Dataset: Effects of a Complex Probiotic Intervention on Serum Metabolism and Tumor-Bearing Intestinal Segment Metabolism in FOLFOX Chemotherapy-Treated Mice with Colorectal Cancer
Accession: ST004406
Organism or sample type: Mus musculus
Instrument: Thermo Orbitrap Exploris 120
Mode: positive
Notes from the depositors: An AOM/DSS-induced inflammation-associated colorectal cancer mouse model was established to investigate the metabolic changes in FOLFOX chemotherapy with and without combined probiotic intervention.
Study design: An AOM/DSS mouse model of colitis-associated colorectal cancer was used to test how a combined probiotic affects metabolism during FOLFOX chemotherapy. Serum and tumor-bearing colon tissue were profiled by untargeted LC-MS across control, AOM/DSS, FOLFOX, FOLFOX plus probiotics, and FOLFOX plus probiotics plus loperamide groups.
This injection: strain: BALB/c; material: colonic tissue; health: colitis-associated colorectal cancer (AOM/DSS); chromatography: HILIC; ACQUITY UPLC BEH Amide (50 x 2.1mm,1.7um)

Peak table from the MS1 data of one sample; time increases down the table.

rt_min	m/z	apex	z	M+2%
3.69	446.159	9.4e5	-	-
3.69	98.986	9.3e5	-	-
3.69	559.177	7.9e5	-	-
3.69	705.246	6.2e5	-	-
3.69	86.098	5.4e5	-	-
3.69	340.100	4.7e5	-	-
3.69	448.234	4.2e5	-	-
3.69	166.064	4.1e5	-	-
3.71	283.110	2.6e6	-	-
3.71	522.203	1.9e6	-	-
3.71	432.222	1.2e6	-	-
3.71	261.605	1.1e6	-	-
3.71	124.998	1.0e6	-	-
3.71	240.100	8.5e5	-	-
3.71	426.112	8.0e5	-	-
3.71	98.984	7.4e5	-	-
3.71	403.134	7.0e5	-	-
3.71	407.116	5.5e5	-	-
3.71	71.074	5.0e5	-	-
3.71	557.341	4.6e5	-	-
3.72	386.120	2.3e6	-	-
3.72	384.065	1.9e6	-	-
3.72	189.123	1.8e6	-	-
3.72	266.076	1.4e6	-	-
3.72	455.188	1.1e6	-	-
3.72	282.050	9.7e5	-	-
3.72	244.094	6.5e5	-	-
3.72	225.100	6.2e5	-	-
3.72	414.186	5.2e5	-	-
3.72	227.081	4.6e5	-	-
3.73	264.040	2.5e6	-	-
3.73	495.148	2.2e6	-	-
3.73	517.130	2.0e6	-	-
3.73	84.044	1.6e6	-	-
3.73	449.127	1.3e6	-	-
3.73	302.145	9.6e5	-	-
3.73	275.134	3.3e5	-	-
3.73	217.155	2.7e5	-	-
3.74	481.152	1.3e6	-	-
3.74	666.100	5.8e5	-	-
3.74	417.245	5.3e5	-	-
3.74	320.036	4.9e5	-	-
3.74	258.148	4.8e5	-	-
3.74	361.220	4.1e5	-	-
3.74	318.077	3.9e5	-	-
3.74	176.992	2.8e5	-	-
3.74	211.144	2.8e5	-	-
3.74	347.229	2.4e5	-	-
3.74	110.108	2.3e5	-	-
3.75	159.076	2.3e6	-	-
3.75	107.065	2.2e6	-	-
3.75	195.003	2.1e6	-	-
3.75	254.019	2.1e6	-	-
3.75	334.663	2.0e6	2	-
3.75	429.062	1.7e6	-	-
3.75	375.198	1.6e6	-	-
3.75	668.318	1.5e6	1	-
3.75	497.065	1.5e6	-	-
3.75	198.052	1.4e6	-	-
3.75	225.207	1.3e6	-	-
3.75	240.087	1.2e6	-	-
3.75	276.001	1.1e6	-	-
3.75	435.076	9.5e5	-	-
3.75	635.326	8.9e5	-	-
3.75	336.705	8.1e5	2	-
3.75	318.166	8.1e5	-	-
3.75	149.057	6.6e5	-	-
3.75	460.234	5.7e5	-	-
3.75	451.045	5.1e5	-	-
3.75	432.257	5.1e5	-	-
3.75	190.107	5.1e5	-	-
3.75	153.077	4.5e5	-	-
3.75	388.255	4.5e5	-	-
3.75	223.107	4.1e5	-	-
3.75	323.096	3.7e5	-	-
3.75	445.036	3.1e5	-	-
3.75	672.403	2.5e5	-	-
3.75	246.134	2.4e5	-	-
3.76	198.038	2.8e6	-	-
3.76	367.073	1.5e6	-	-
3.76	170.092	1.5e6	-	-
3.76	214.059	1.3e6	-	-
3.76	578.305	1.2e6	1	-
3.76	284.135	8.5e5	-	-
3.76	215.139	7.9e5	-	-
3.76	317.218	7.6e5	-	-
3.76	297.181	5.0e5	-	-
3.76	365.105	4.6e5	-	-
3.76	373.087	4.4e5	-	-
3.76	169.058	4.4e5	-	-
3.76	549.281	4.3e5	-	-
3.76	318.177	4.1e5	-	-
3.76	264.143	3.8e5	-	-
3.76	232.165	3.1e5	-	-
3.76	375.260	2.9e5	-	-
3.76	339.075	2.5e5	-	-
3.76	381.079	2.4e5	-	-
3.76	206.152	2.3e5	-	-
3.77	361.059	1.4e6	-	-
3.77	389.055	8.1e5	-	-
3.77	270.119	7.7e5	-	-
3.77	289.187	6.9e5	-	-
3.77	207.998	6.7e5	-	-
3.77	383.042	6.6e5	-	-
3.77	88.112	4.4e5	-	-
3.77	214.012	4.1e5	-	-
3.77	242.115	3.9e5	-	-
3.77	360.224	3.7e5	-	-
3.77	185.032	3.3e5	-	-
3.77	405.029	3.1e5	-	-
3.77	142.134	3.1e5	-	-
3.77	377.034	3.0e5	-	-
3.77	558.090	2.7e5	-	-
3.77	173.103	2.2e5	-	-
3.77	338.182	2.2e5	-	-
3.77	115.086	2.1e5	-	-
3.77	111.092	2.0e5	-	-
3.78	175.071	2.7e6	-	-
3.78	290.135	7.7e5	-	-
3.78	181.085	7.6e5	-	-
3.78	214.006	7.1e5	-	-
3.78	203.139	6.5e5	-	-
3.78	372.142	5.8e5	-	-
3.78	151.116	5.6e5	-	-
3.78	246.145	5.4e5	-	-
3.78	345.213	4.3e5	-	-
3.78	371.240	4.1e5	-	-
3.78	168.077	4.0e5	-	-
3.78	129.066	3.8e5	-	-
3.78	437.126	3.5e5	-	-
3.78	444.282	3.3e5	-	-
3.78	373.219	3.1e5	-	-
3.78	402.246	3.0e5	-	-
3.78	446.236	3.0e5	-	-
3.78	255.145	2.9e5	-	-
3.78	157.061	2.8e5	-	-
3.78	186.124	2.7e5	-	-
3.78	345.225	2.7e5	-	-
3.78	229.980	2.6e5	-	-
3.78	218.150	2.5e5	-	-
3.78	127.123	2.0e5	-	-
3.79	284.160	9.4e5	-	-
3.79	346.172	8.1e5	-	-
3.79	447.725	8.0e5	2	-
3.79	249.108	6.0e5	-	-
3.79	201.087	5.2e5	-	-
3.79	177.024	4.6e5	-	-
3.79	103.123	3.5e5	-	-
3.79	353.058	3.5e5	-	-
3.79	234.123	3.4e5	-	-
3.79	84.081	3.2e5	-	-
3.79	328.161	3.1e5	-	-
3.79	404.225	2.5e5	-	-
3.81	288.130	6.1e5	-	-
3.81	347.044	5.8e5	-	-
3.81	369.025	4.1e5	-	-
3.81	255.134	4.1e5	-	-
3.81	247.093	3.9e5	-	-
3.81	376.219	3.0e5	-	-
3.81	375.040	2.4e5	-	-
3.82	178.009	2.9e6	1	-
3.82	355.011	2.0e6	-	-
3.82	376.993	6.8e5	-	-
3.82	193.982	5.6e5	-	-
3.82	245.124	4.5e5	-	-
3.82	88.039	4.2e5	-	-
3.82	176.066	3.9e5	-	-
3.82	140.118	2.7e5	-	-
3.82	102.128	2.4e5	-	-
3.82	116.034	2.1e5	-	-
3.83	384.115	2.6e6	-	-
3.83	134.081	1.8e6	-	-
3.83	174.087	1.8e6	1	-
3.83	314.171	8.8e5	1	-
3.83	333.028	7.0e5	-	-
3.83	602.308	4.0e5	-	-
3.83	231.098	2.8e5	-	-
3.83	349.002	2.6e5	-	-
3.83	98.060	2.5e5	-	-
3.83	370.984	2.3e5	-	-
3.84	283.165	2.8e6	-	-
3.84	740.877	1.1e6	2	-
3.84	271.165	8.0e5	-	-
3.84	199.990	7.8e5	-	-
3.84	257.125	4.2e5	-	-
3.84	357.213	3.9e5	-	-
3.84	215.964	3.1e5	-	-
3.84	416.225	2.9e5	-	-
3.84	297.967	2.7e5	-	-
3.84	387.140	2.6e5	-	-
3.85	162.076	1.1e6	-	-
3.85	324.097	9.4e5	-	-
3.85	487.263	8.0e5	-	-
3.85	299.160	5.1e5	-	-
3.85	175.109	4.1e5	-	-
3.85	178.992	2.7e5	-	-
3.85	218.125	2.7e5	-	-
3.85	123.055	2.2e5	-	-
3.85	158.081	2.1e5	-	-
3.86	331.209	2.0e6	1	-
3.86	220.118	1.6e6	-	-
3.86	156.102	8.7e5	-	-
3.86	258.144	8.4e5	-	-
3.86	303.130	7.3e5	-	-
3.86	280.035	5.6e5	-	-
3.86	430.205	5.2e5	-	-
3.86	389.215	4.5e5	-	-
3.86	352.055	3.8e5	-	-
3.86	291.076	2.9e5	-	-
3.87	219.097	2.3e6	-	-
3.87	276.156	1.8e6	-	-
3.87	266.123	6.7e5	-	-
3.87	402.209	6.0e5	-	-
3.87	401.214	5.9e5	-	-
3.87	270.145	5.0e5	-	-
3.87	295.165	4.8e5	-	-
3.87	235.129	4.0e5	-	-
3.87	128.953	3.0e5	-	-
3.87	288.105	2.8e5	-	-
3.87	310.087	2.5e5	-	-
3.87	172.071	2.3e5	-	-
3.87	241.080	2.2e5	-	-
3.87	370.052	2.0e5	-	-
3.87	347.192	2.0e5	-	-
3.88	287.171	2.4e6	1	-
3.88	330.073	9.9e5	1	-
3.88	348.070	9.2e5	-	-
3.88	129.102	5.1e5	-	-
3.88	158.092	3.6e5	-	-
3.88	417.246	3.2e5	-	-
3.88	144.927	2.5e5	-	-
3.88	142.948	2.2e5	-	-
3.90	89.107	1.3e6	-	-
3.90	256.094	1.3e6	1	-
3.90	272.172	9.0e5	-	-
3.90	200.032	7.3e5	-	-
3.90	222.014	4.7e5	-	-
3.90	107.967	4.5e5	-	-
3.90	272.161	3.3e5	-	-
3.90	436.243	2.4e5	2	-
3.90	496.324	2.0e5	-	-
3.91	72.081	1.9e6	1	-
3.91	235.092	1.3e6	-	-
3.91	165.051	1.0e6	-	-
3.91	91.050	9.4e5	-	-
3.91	157.083	5.5e5	-	-
3.91	302.146	3.8e5	-	-
3.91	257.075	2.5e5	-	-
3.91	164.082	2.2e5	-	-
3.91	324.180	2.2e5	-	-
3.91	192.098	2.1e5	-	-
3.92	276.119	2.3e6	-	-
3.92	217.082	8.5e5	-	-
3.92	298.101	5.7e5	-	-
3.92	203.150	4.7e5	-	-
3.92	388.231	4.3e5	-	-
3.92	316.150	3.6e5	-	-
3.92	361.207	2.3e5	-	-
3.92	120.081	2.2e5	-	-
3.92	279.056	2.0e5	-	-
3.93	243.109	2.6e6	1	-
3.93	282.035	2.3e6	1	-
3.93	241.129	1.4e6	-	-
3.93	304.017	1.0e6	-	-
3.93	218.077	5.1e5	-	-
3.93	298.009	4.6e5	-	-
3.93	343.234	4.3e5	-	-
3.93	319.991	4.1e5	-	-
3.93	389.178	3.9e5	-	-
3.93	474.267	3.8e5	-	-
3.93	284.085	3.6e5	-	-
3.93	347.204	3.5e5	-	-
3.93	598.306	3.5e5	2	-
3.93	205.118	3.3e5	-	-
3.93	272.124	3.3e5	-	-
3.93	221.077	2.9e5	-	-
3.93	242.042	2.6e5	-	-
3.93	291.076	2.3e5	-	-
3.93	377.215	2.3e5	-	-
3.93	381.213	2.2e5	-	-
3.93	346.047	2.0e5	-	-
3.93	374.239	2.0e5	-	-
3.94	249.119	2.5e6	1	-
3.94	355.092	2.0e6	1	-
3.94	401.061	1.5e6	-	-
3.94	231.109	9.5e5	-	-
3.94	290.207	8.8e5	1	-
3.94	377.074	7.6e5	-	-
3.94	417.209	6.7e5	-	-
3.94	391.194	5.4e5	-	-
3.94	331.111	4.7e5	-	-
3.94	309.129	2.8e5	-	-
3.94	826.443	2.5e5	2	-
3.94	393.048	2.2e5	-	-
3.95	345.084	2.2e6	1	-
3.95	177.033	1.7e6	-	-
3.95	343.209	1.3e6	1	-
3.95	447.220	1.1e6	1	-
3.95	300.155	6.5e5	1	-
3.95	286.140	6.4e5	-	-
3.95	361.058	5.8e5	-	-
3.95	322.070	5.8e5	1	-
3.95	323.102	5.5e5	-	-
3.95	367.066	5.3e5	-	-
3.95	181.028	4.5e5	-	-
3.95	210.133	3.4e5	-	-
3.95	349.100	2.7e5	-	-
3.95	124.024	2.4e5	-	-
3.95	288.065	2.4e5	-	-
3.95	191.139	2.4e5	-	-
3.95	389.048	2.1e5	-	-
3.95	78.956	2.1e5	-	-
3.97	430.704	2.9e6	2	-
3.97	231.097	1.7e6	1	-
3.97	262.176	1.3e6	-	-
3.97	303.130	1.3e6	-	-
3.97	303.177	1.2e6	-	-
3.97	122.081	8.8e5	-	-
3.97	271.104	7.9e5	-	-
3.97	110.071	6.4e5	-	-
3.97	1041.521	5.5e5	2	-
3.97	140.002	5.1e5	-	-
3.97	209.128	4.5e5	-	-
3.97	280.139	3.2e5	-	-
3.97	302.135	3.1e5	-	-
3.97	418.241	2.9e5	-	-
3.97	285.145	2.5e5	-	-
3.97	427.205	2.0e5	-	-
3.98	205.082	1.8e6	1	-
3.98	274.103	1.7e6	-	-
3.98	229.118	1.5e6	-	-
3.98	374.203	1.2e6	-	-
3.98	317.193	1.0e6	-	-
3.98	227.114	9.5e5	-	-
3.98	245.124	6.8e5	-	-
3.98	367.198	4.8e5	1	-
3.98	180.894	2.9e5	-	-
3.98	341.182	2.9e5	-	-
3.98	537.143	2.8e5	-	-
3.98	288.130	2.7e5	-	-
3.98	403.230	2.3e5	-	-
3.98	227.064	2.1e5	-	-
3.98	300.059	2.1e5	-	-
3.98	163.050	2.0e5	-	-
3.99	244.093	4.2e5	-	-
3.99	336.087	3.9e5	-	-
3.99	306.129	3.5e5	-	-
3.99	248.088	2.5e5	-	-
4.00	144.982	1.2e6	-	-
4.00	521.101	3.8e5	-	-
4.01	248.022	1.1e6	-	-
4.01	565.138	1.0e6	-	-
4.01	137.983	5.8e5	-	-
4.01	252.977	5.0e5	-	-
4.01	367.971	2.9e5	-	-
4.03	236.149	2.1e6	1	-
4.04	142.938	1.6e6	-	-
4.04	293.098	1.3e6	1	-
4.04	262.888	1.0e6	-	-
4.04	278.862	8.7e5	-	-
4.04	158.912	7.6e5	-	-
4.04	204.086	3.1e5	-	-
4.04	398.811	3.0e5	-	-
4.04	202.997	2.8e5	-	-
4.04	381.115	2.8e5	-	-
4.04	294.836	2.7e5	-	-
4.04	382.837	2.4e5	-	-
4.04	289.114	2.3e5	-	-
4.04	298.101	2.3e5	-	-
4.04	218.975	2.3e5	-	-
4.05	235.092	1.9e6	1	-
4.05	154.074	1.8e6	-	-
4.05	262.103	1.6e6	1	-
4.05	177.123	1.5e6	1	-
4.05	120.065	1.2e6	-	-
4.05	128.070	7.2e5	-	-
4.05	272.088	6.7e5	-	-
4.05	164.920	5.9e5	-	-
4.05	180.894	3.6e5	-	-
4.05	336.087	3.5e5	-	-
4.05	219.097	3.2e5	-	-
4.05	132.066	2.6e5	-	-
4.06	363.187	1.9e6	-	-
4.06	176.103	6.2e5	-	-
4.06	332.156	5.1e5	-	-
4.06	414.246	4.6e5	1	-
4.06	397.208	4.6e5	-	-
4.06	411.745	4.2e5	2	-
4.06	280.139	3.2e5	-	-
4.06	159.076	3.0e5	-	-
4.06	278.160	2.8e5	-	-
4.06	157.083	2.8e5	-	-
4.06	404.168	2.8e5	-	-
4.06	166.086	2.7e5	-	-
4.06	433.204	2.6e5	-	-
4.06	397.165	2.5e5	-	-
4.06	418.205	2.4e5	-	-
4.06	373.196	2.3e5	-	-
4.06	403.194	2.3e5	-	-
4.06	199.969	2.2e5	-	-
